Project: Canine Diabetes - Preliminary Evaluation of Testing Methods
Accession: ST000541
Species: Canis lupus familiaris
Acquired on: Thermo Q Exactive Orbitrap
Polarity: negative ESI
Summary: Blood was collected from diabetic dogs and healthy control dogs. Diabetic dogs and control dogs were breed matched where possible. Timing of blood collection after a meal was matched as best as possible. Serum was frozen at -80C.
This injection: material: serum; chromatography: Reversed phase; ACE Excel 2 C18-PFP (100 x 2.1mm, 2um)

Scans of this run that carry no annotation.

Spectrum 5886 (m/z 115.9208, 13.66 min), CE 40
peak_mz    Relative
---------------------
89.0142    2
97.9312    7
99.9258    100
115.9205   3

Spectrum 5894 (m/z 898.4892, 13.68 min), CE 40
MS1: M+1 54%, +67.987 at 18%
peak_mz    Relative
---------------------
99.9255    4
116.9286   100
119.8603   2
207.2121   2
332.9999   2
426.5019   2
762.8082   2
806.6012   2

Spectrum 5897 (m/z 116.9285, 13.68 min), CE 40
peak_mz    Relative
---------------------
99.9258    34
100.9258   1
116.9285   100

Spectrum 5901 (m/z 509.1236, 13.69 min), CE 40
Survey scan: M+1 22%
peak_mz    Relative
---------------------
96.0744    25
96.0921    25
99.9259    100
509.1278   50

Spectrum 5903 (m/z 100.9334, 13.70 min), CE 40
peak_mz    Relative
---------------------
83.9304    1
100.9334   100

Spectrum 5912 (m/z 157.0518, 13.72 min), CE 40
peak_mz    Relative
---------------------
60.3010    64
83.6390    59
89.0242    100
108.5614   70

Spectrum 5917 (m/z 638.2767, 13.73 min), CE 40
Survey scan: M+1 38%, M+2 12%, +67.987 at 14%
peak_mz    Relative
---------------------
99.9258    6
116.9286   100

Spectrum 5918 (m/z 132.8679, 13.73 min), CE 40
peak_mz    Relative
---------------------
68.0058    1
83.8833    1
97.9312    1
132.8680   100

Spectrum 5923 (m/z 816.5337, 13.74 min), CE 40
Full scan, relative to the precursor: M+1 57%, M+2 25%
peak_mz    Relative
---------------------
58.5851    84
70.6049    82
128.9223   86
182.3434   80
245.5025   86
262.8264   100
279.2323   90

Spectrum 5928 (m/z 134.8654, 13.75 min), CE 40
peak_mz    Relative
---------------------
92.0890    1
99.9258    13
134.8657   100

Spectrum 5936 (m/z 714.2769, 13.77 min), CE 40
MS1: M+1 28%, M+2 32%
peak_mz    Relative
---------------------
78.9585    14
90.9333    100
102.9337   37
146.9236   18
192.9283   11
317.7211   10
319.9510   8
383.0475   9
624.2545   10

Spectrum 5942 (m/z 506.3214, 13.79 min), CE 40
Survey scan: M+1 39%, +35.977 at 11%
peak_mz    Relative
---------------------
74.9323    13
84.8935    13
92.0883    25
281.2493   100
400.0999   12

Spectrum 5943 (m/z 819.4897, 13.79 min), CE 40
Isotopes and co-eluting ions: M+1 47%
peak_mz    Relative
---------------------
84.0898    3
99.9255    5
116.9287   100
241.8299   4
489.7598   5
555.3072   4

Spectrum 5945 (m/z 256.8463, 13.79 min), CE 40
peak_mz    Relative
---------------------
55.5893    2
76.0108    2
99.9258    4
105.6776   2
114.8140   2
116.9286   100
137.6472   2
218.5059   2

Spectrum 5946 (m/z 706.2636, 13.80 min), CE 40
peak_mz    Relative
---------------------
61.0129    4
116.9286   100
181.8719   4
272.1896   5
355.7398   5
470.9627   5
471.0321   5
658.3239   5

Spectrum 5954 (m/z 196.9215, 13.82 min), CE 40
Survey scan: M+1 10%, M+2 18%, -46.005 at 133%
peak_mz    Relative
---------------------
68.9954    37
92.0803    47
94.9261    100
125.0244   21
128.1166   21
178.8926   27

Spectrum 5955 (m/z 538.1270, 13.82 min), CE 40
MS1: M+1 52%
peak_mz    Relative
---------------------
99.9258    100
102.0134   18
118.9245   39
121.9278   22
133.9684   18
197.0040   20
248.2650   21
326.3947   23
474.1322   28

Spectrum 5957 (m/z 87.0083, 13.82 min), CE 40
peak_mz    Relative
---------------------
78.4407    16
79.1285    17
87.0085    100

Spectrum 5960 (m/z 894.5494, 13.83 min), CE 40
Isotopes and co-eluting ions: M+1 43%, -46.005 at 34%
peak_mz    Relative
---------------------
92.0863    15
102.8481   14
107.9501   10
112.9858   100
143.9395   13
208.8210   12
384.2427   13

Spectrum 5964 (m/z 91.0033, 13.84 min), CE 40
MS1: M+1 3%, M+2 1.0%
peak_mz    Relative
---------------------
65.0140    100

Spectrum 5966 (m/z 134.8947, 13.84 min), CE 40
peak_mz    Relative
---------------------
99.9257    8
134.8947   100

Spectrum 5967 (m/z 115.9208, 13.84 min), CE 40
peak_mz    Relative
---------------------
89.0145    2
97.9311    9
99.9258    100
115.9208   2

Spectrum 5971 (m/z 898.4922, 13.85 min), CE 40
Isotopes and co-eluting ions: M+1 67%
peak_mz    Relative
---------------------
84.0153    1
99.9251    7
116.9287   100
248.3145   1
477.6549   2
827.9799   2
892.2791   2

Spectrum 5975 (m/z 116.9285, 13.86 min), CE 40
peak_mz    Relative
---------------------
99.9258    32
100.9261   1
116.9286   100

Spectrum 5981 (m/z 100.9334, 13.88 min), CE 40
peak_mz    Relative
---------------------
83.9303    1
100.9334   100

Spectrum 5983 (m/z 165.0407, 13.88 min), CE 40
peak_mz    Relative
---------------------
59.0637    1
74.9902    12
78.9588    2
91.0219    5
93.0014    10
96.9694    5
115.9211   1
116.9286   2
121.9046   2
136.8919   2
136.9323   1
149.0096   100
150.0108   1
165.0408   12

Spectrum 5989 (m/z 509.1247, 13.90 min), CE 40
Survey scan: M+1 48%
peak_mz    Relative
---------------------
95.0091    52
99.9258    100
103.0395   47
177.9031   58
177.9245   50
177.9392   88
279.1839   49
509.1242   70

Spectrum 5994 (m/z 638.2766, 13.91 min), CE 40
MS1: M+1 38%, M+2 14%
peak_mz    Relative
---------------------
92.0876    2
99.9258    6
110.0230   1
116.9286   100
119.0958   1

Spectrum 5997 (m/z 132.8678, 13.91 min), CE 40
peak_mz    Relative
---------------------
97.9308    1
106.0409   1
132.8680   100

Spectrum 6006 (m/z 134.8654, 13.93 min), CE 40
peak_mz    Relative
---------------------
99.9257    20
134.8657   100
